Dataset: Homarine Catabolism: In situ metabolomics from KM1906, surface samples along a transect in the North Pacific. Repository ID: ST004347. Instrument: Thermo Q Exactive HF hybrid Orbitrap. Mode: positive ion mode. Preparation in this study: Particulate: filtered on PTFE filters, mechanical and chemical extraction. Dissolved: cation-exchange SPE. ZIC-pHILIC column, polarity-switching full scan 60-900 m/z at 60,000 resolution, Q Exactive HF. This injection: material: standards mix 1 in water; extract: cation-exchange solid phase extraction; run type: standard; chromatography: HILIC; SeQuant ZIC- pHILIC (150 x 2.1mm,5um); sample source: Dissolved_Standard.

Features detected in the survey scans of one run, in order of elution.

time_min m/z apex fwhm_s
17.87 357.892 2.6e4 17
17.87 381.855 2.4e4 23
17.87 394.906 2.1e4 15
17.87 340.268 1.9e4 74
17.87 153.077 1.7e4 101
17.88 278.862 6.4e4 15
17.88 341.862 4.6e4 21
17.88 771.785 3.8e4 9
17.88 643.938 3.8e4 9
17.88 540.741 3.2e4 10
17.88 535.781 2.8e4 10
17.88 286.875 2.5e4 18
17.88 557.762 1.8e4 8
17.88 579.781 1.8e4 7
17.88 462.147 1.7e4 33
17.90 502.787 7.6e4 12
17.90 798.722 4.8e4 8
17.90 781.696 4.6e4 9
17.90 602.747 4.4e4 13
17.90 793.767 4.2e4 11
17.90 547.846 4.1e4 11
17.90 597.792 4.1e4 13
17.90 803.677 3.3e4 13
17.90 576.806 2.6e4 9
17.90 562.720 2.5e4 14
17.90 325.885 2.5e4 22
17.90 239.128 2.0e4 38
17.90 574.826 2.0e4 9
17.90 139.050 1.7e4 4
17.90 122.060 1.7e4 6
17.91 497.832 1.1e5 10
17.91 536.842 1.0e5 10
17.91 776.740 8.5e4 8
17.91 754.759 5.6e4 11
17.91 569.828 3.8e4 15
17.91 516.864 3.3e4 7
17.91 624.729 2.7e4 16
17.91 590.716 2.6e4 17
17.91 531.886 2.6e4 7
17.91 352.937 2.5e4 18
17.91 786.651 2.1e4 10
17.91 100.051 1.9e4 75
17.91 521.819 1.8e4 8
17.91 166.050 1.7e4 21
17.93 670.875 3.1e4 11
17.93 556.828 2.7e4 11
17.93 258.930 2.4e4 15
17.94 264.893 4.1e4 18
17.94 592.836 2.7e4 11
17.94 175.054 2.3e4 31
17.94 603.743 2.2e4 16
17.94 581.761 2.2e4 13
17.94 347.867 1.8e4 21
17.96 568.734 7.3e4 17
17.96 382.889 5.9e4 20
17.96 319.880 4.4e4 16
17.96 403.874 1.8e4 11
17.97 347.879 8.9e4 21
17.97 495.849 5.9e4 20
17.97 490.894 5.3e4 18
17.97 500.805 3.7e4 22
17.97 363.844 3.4e4 19
17.97 298.960 3.0e4 18
17.97 212.212 2.9e4 71
17.97 89.035 2.7e4 22
17.97 171.138 2.6e4 62
17.97 423.915 2.2e4 16
17.97 320.929 2.1e4 13
17.97 399.862 2.0e4 15
17.97 425.857 1.8e4 12
17.97 155.107 1.7e4 46
17.97 108.081 1.7e4 18
17.97 619.773 1.7e4 12
18.00 328.834 9.4e4 24
18.00 322.826 4.0e4 22
18.00 303.903 2.4e4 26
18.00 359.873 2.0e4 19
18.00 584.792 1.8e4 23
18.00 125.096 1.8e4 19
18.02 384.830 3.4e4 22
18.02 369.861 2.9e4 23
18.02 368.827 2.1e4 29
18.02 640.787 1.9e4 21
18.02 202.144 1.7e4 22
18.05 72.045 1.7e4 29
18.07 146.980 6.2e4 213
18.07 169.122 2.3e4 131
18.07 289.249 1.8e4 9
18.08 230.175 2.0e4 24
18.08 618.774 2.0e4 27
18.08 413.052 1.9e4 124
18.08 145.097 1.9e4 20
18.10 213.160 2.3e4 55
18.10 297.041 2.2e4 28
18.11 231.070 3.9e4 21
18.11 399.145 3.6e4 28
18.11 185.090 2.1e4 43
18.13 172.133 1.9e4 18
18.16 131.090 2.5e4 20
18.17 344.892 1.7e4 23
18.21 214.984 1.7e4 21
18.22 234.077 6.5e4 217
18.22 125.038 4.2e4 42
18.22 124.051 2.4e4 4
18.22 107.967 2.0e4 47
18.22 213.278 1.8e4 108
18.22 340.882 1.6e4 7
18.24 136.022 5.6e4 354
18.24 536.166 2.3e4 51
18.24 333.056 1.9e4 52
18.24 217.950 1.6e4 13
18.25 112.062 8.7e4 9
18.25 129.077 5.3e4 97
18.25 382.877 3.3e4 169
18.25 397.916 2.6e4 43
18.25 250.892 1.9e4 9
18.27 392.960 1.7e4 13
18.28 208.983 2.1e4 57
18.30 227.233 1.7e4 7
18.31 124.051 2.8e4 5
18.33 89.060 1.9e4 15
18.33 148.112 1.7e4 44
18.34 98.061 1.9e4 19
18.36 230.964 1.9e4 26
18.38 462.855 2.3e4 8
18.39 386.819 7.4e4 10
18.39 87.067 2.0e4 31
18.39 127.087 1.9e4 8
18.39 335.945 1.9e4 29
18.39 159.149 1.7e4 19
18.41 354.926 1.0e5 12
18.41 408.801 3.0e4 13
18.41 207.018 2.3e4 60
18.41 227.237 2.3e4 56
18.41 442.814 1.7e4 11
18.42 359.882 7.3e4 13
18.42 124.051 2.4e4 6
18.42 198.149 1.7e4 24
18.44 103.087 2.4e4 19
18.44 165.068 2.2e4 24
18.44 232.114 1.8e4 22
18.45 100.040 1.6e4 34
18.47 259.076 3.2e4 12
18.47 395.920 2.1e4 78
18.47 187.000 1.9e4 69
18.47 111.081 1.9e4 20
18.47 89.080 1.8e4 99
18.47 304.937 1.8e4 16
18.48 77.039 4.8e4 17
18.48 244.933 2.8e4 31
18.48 321.914 2.3e4 53
18.48 230.140 1.8e4 33
18.48 313.984 1.7e4 45
18.50 469.939 2.4e4 46
18.50 352.922 2.2e4 20
18.50 98.061 2.0e4 75
18.50 453.881 1.9e4 32
18.50 177.119 1.8e4 20
18.50 473.114 1.7e4 98
18.51 114.103 2.0e4 31
18.51 379.901 1.7e4 63
18.53 360.907 1.8e4 7
18.53 171.960 1.7e4 10
18.56 391.961 4.9e4 114
18.56 474.894 4.0e4 126
18.56 381.881 2.0e4 11
18.58 219.083 9.1e4 29
18.58 124.051 3.2e4 38
18.58 253.097 2.5e4 29
18.62 164.137 2.5e4 75
18.64 164.971 2.4e4 45
18.64 227.237 2.2e4 36
18.64 362.929 2.2e4 6
18.65 136.950 4.8e4 47
18.65 419.894 1.7e4 12
18.65 184.920 1.7e4 23
18.67 322.911 5.4e4 153
18.67 211.097 2.0e4 36
18.67 93.041 1.8e4 14
18.68 181.123 2.0e4 89
18.68 304.249 1.8e4 10
18.68 198.950 1.7e4 47
18.70 141.051 6.4e4 344
18.70 313.996 2.1e4 75
18.70 219.109 2.0e4 29
18.70 149.117 1.9e4 32
18.76 360.906 1.8e4 7
18.76 424.264 1.7e4 36
18.78 130.958 2.1e4 7
18.78 155.107 2.0e4 39
18.78 94.046 1.9e4 30
18.78 213.278 1.8e4 44
18.78 214.906 1.7e4 34
18.79 275.928 3.0e4 13
18.79 107.086 2.1e4 72
18.81 200.968 2.1e4 92
18.81 93.045 1.8e4 50
18.82 123.117 1.8e4 56
18.84 396.917 7.4e4 158
18.84 399.891 3.9e4 59
